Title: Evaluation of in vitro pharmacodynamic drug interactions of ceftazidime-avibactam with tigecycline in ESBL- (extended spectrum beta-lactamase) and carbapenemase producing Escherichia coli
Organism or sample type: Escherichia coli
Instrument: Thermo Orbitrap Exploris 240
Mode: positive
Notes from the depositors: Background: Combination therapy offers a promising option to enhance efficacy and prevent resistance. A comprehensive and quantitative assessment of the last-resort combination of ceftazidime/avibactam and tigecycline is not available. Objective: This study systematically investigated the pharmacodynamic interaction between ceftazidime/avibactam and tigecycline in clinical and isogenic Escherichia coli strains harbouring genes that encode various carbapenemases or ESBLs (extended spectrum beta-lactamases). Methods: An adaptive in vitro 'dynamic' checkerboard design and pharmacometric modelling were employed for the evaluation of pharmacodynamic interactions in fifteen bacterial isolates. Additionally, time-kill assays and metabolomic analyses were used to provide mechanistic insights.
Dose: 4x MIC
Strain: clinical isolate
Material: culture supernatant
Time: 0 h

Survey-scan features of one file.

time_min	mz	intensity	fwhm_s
1.89	378.1484	9.0e5	7
1.91	70.0650	2.9e6	10
1.91	463.2887	1.8e6	12
1.91	195.0763	1.5e6	6
1.91	212.1028	1.1e6	6
1.91	691.4494	8.0e5	10
1.91	76.0392	7.2e5	152
1.91	756.5220	6.6e5	16
1.93	320.1238	5.4e6	6
1.93	105.0697	4.5e6	6
1.93	122.0963	4.1e6	6
1.93	473.2754	2.3e6	13
1.93	302.1133	1.6e6	6
1.93	479.2627	1.0e6	9
1.93	473.2966	9.6e5	19
1.93	350.2069	8.3e5	17
1.93	564.3021	8.0e5	6
1.93	251.1412	6.2e5	13
1.94	245.1494	5.0e6	13
1.94	340.1864	3.6e6	18
1.94	487.3122	1.7e6	12
1.94	510.3281	1.6e6	45
1.94	590.3295	9.7e5	13
1.94	403.1498	7.6e5	19
1.94	429.2342	5.7e5	19
1.96	227.1025	3.2e6	8
1.96	378.2384	9.5e5	11
1.96	521.2966	7.4e5	11
1.97	584.3646	4.4e6	8
1.97	360.2125	1.9e6	97
1.97	120.0806	1.3e6	6
1.97	582.3124	1.2e6	9
1.97	507.2419	1.0e6	8
1.97	783.5406	8.2e5	12
1.97	175.0865	7.3e5	6
1.99	471.2445	2.3e6	31
1.99	558.3492	7.9e5	12
1.99	246.1527	7.4e5	13
1.99	346.1430	6.5e5	15
2.00	399.2599	9.7e5	43
2.00	305.1704	6.4e5	18
2.02	681.4170	9.0e5	8
2.02	470.2968	9.0e5	55
2.02	245.1791	8.4e5	20
2.03	120.0806	1.5e6	7
2.03	273.1266	1.3e6	7
2.03	440.1811	1.2e6	11
2.03	298.1757	1.0e6	9
2.03	226.1184	8.5e5	6
2.05	314.1709	8.9e5	12
2.05	253.1569	8.7e5	14
2.05	371.2073	8.3e5	12
2.05	339.1660	7.1e5	13
2.05	608.4011	6.5e5	10
2.06	199.1803	6.1e6	10
2.06	86.0948	2.1e6	14
2.06	323.1387	1.4e6	7
2.06	344.2362	7.3e5	7
2.06	585.4328	7.1e5	9
2.06	97.0759	6.7e5	5
2.06	216.1422	5.9e5	28
2.08	671.4695	5.5e6	13
2.08	606.3867	7.5e5	12
2.08	675.4640	7.3e5	12
2.09	588.4322	6.1e6	11
2.09	659.4694	5.7e6	12
2.09	709.4825	4.4e6	7
2.09	366.2359	4.1e6	10
2.09	382.2099	2.8e6	10
2.09	345.2513	2.6e6	9
2.09	70.0650	2.6e6	23
2.09	293.1129	2.4e6	6
2.09	719.4690	1.5e6	9
2.09	725.4561	9.1e5	6
2.09	679.4374	8.9e5	11
2.09	76.3894	8.7e5	6
2.09	326.2434	7.5e5	7
2.09	443.2497	6.5e5	28
2.11	90.0548	2.2e6	90
2.11	165.1021	1.8e6	10
2.11	622.4164	1.7e6	16
2.14	213.1596	5.4e6	11
2.14	574.4170	4.8e6	12
2.14	185.1647	2.7e6	12
2.14	707.4668	1.7e6	8
2.14	170.0810	1.1e6	10
2.14	269.1858	8.9e5	8
2.14	247.1110	6.4e5	14
2.14	717.4536	5.8e5	12
2.16	344.2432	2.4e6	11
2.16	342.2240	1.7e6	5
2.16	212.1028	1.4e6	6
2.16	714.4274	1.0e6	6
2.16	251.1415	9.2e5	15
2.16	279.1336	8.7e5	18
2.16	231.1623	8.4e5	10
2.16	369.2131	7.9e5	16
2.17	392.1814	2.4e6	14
2.17	419.1809	2.2e6	9
2.17	342.2491	2.0e6	6
2.17	277.1217	1.3e6	9
2.17	380.1943	1.1e6	13
2.17	183.1491	1.1e6	15
2.17	705.4516	8.0e5	10
2.19	623.4201	7.1e5	14
2.20	343.2356	2.5e6	8
2.20	592.3810	2.3e6	10
2.20	211.1440	2.1e6	43
2.20	364.2203	1.6e6	12
2.20	123.0915	8.4e5	14
2.22	712.4112	1.8e6	8
2.22	456.2338	1.6e6	13
2.22	102.1024	1.2e6	5
2.22	279.1792	7.6e5	5
2.22	228.4184	6.0e5	12
2.23	669.4535	4.6e6	12
2.23	657.4536	4.2e6	12
2.23	120.0806	3.0e6	7
2.23	570.3855	1.7e6	9
2.23	306.1445	1.3e6	11
2.23	323.1387	8.9e5	7
2.23	647.3756	6.8e5	6
2.23	280.1673	6.7e5	10
2.23	677.4214	6.4e5	10
2.23	673.4483	6.2e5	10
2.25	289.1544	3.8e6	13
2.25	649.3433	2.8e6	8
2.25	602.3470	8.3e5	18
2.25	557.3323	8.1e5	6
2.25	780.5217	8.0e5	13
2.25	620.4006	7.1e5	6
2.26	408.2490	1.9e6	9
2.26	251.1423	1.1e6	23
2.26	271.1651	1.1e6	11
2.26	280.1674	6.7e5	5
2.26	303.1699	6.3e5	6
2.28	219.0797	1.4e6	10
2.28	215.1024	9.6e5	12
2.28	279.1802	9.3e5	6
2.28	594.3846	7.4e5	9
2.29	135.0915	1.1e6	7
2.29	289.1390	1.1e6	7
2.29	410.1707	8.6e5	10
2.29	224.0916	8.4e5	7
2.31	482.2968	1.9e6	9
2.31	514.3230	1.8e6	50
2.31	768.5216	1.2e6	9
2.31	468.2338	6.4e5	17
2.32	251.1567	9.7e5	10
2.34	251.1413	1.2e6	20
2.34	403.1530	9.9e5	9
2.34	377.1453	8.3e5	7
2.34	362.2105	6.1e5	7
2.35	231.1623	1.1e6	18
2.35	378.2384	9.9e5	11
2.37	139.0500	2.7e6	7
2.37	353.1704	6.1e5	19
2.37	622.3264	5.8e5	15
2.39	505.3015	5.9e6	12
2.39	70.0650	2.5e6	4
2.39	601.3436	2.4e6	21
2.39	599.3277	1.5e6	16
2.39	677.4339	9.8e5	8
2.39	209.1283	9.1e5	18
2.39	449.2731	8.6e5	9
2.39	604.3330	8.5e5	9
2.39	534.2439	6.7e5	10
2.39	393.1628	6.4e5	17
2.39	633.3128	5.9e5	17
2.40	99.0915	3.4e6	6
2.40	754.5059	1.7e6	12
2.40	327.1910	8.9e5	22
2.40	245.1356	7.4e5	7
2.40	356.2653	5.7e5	11
2.42	245.1769	5.0e6	7
2.42	277.1179	2.9e6	11
2.42	245.1962	2.2e6	20
2.42	544.3334	1.4e6	20
2.42	120.0806	1.3e6	18
2.42	621.3230	1.3e6	21
2.42	521.2963	1.2e6	8
2.42	74.0963	9.8e5	7
2.42	337.2230	8.9e5	22
2.43	572.4010	3.6e6	11
2.43	306.1081	2.1e6	7
2.43	550.2861	2.0e6	6
2.43	657.3959	1.8e6	18
2.43	698.3952	1.5e6	12
2.43	288.0975	1.3e6	7
2.43	303.1910	9.1e5	10
2.43	229.1485	7.0e5	10
2.43	355.1761	5.9e5	8
2.43	647.3302	5.7e5	12
2.45	132.1017	5.3e6	9
2.45	245.1939	4.3e6	19
2.45	408.2600	7.4e5	17
2.45	505.2286	6.7e5	18
2.45	580.3695	5.6e5	8
2.46	70.0650	2.8e6	6
2.46	560.4011	2.4e6	22
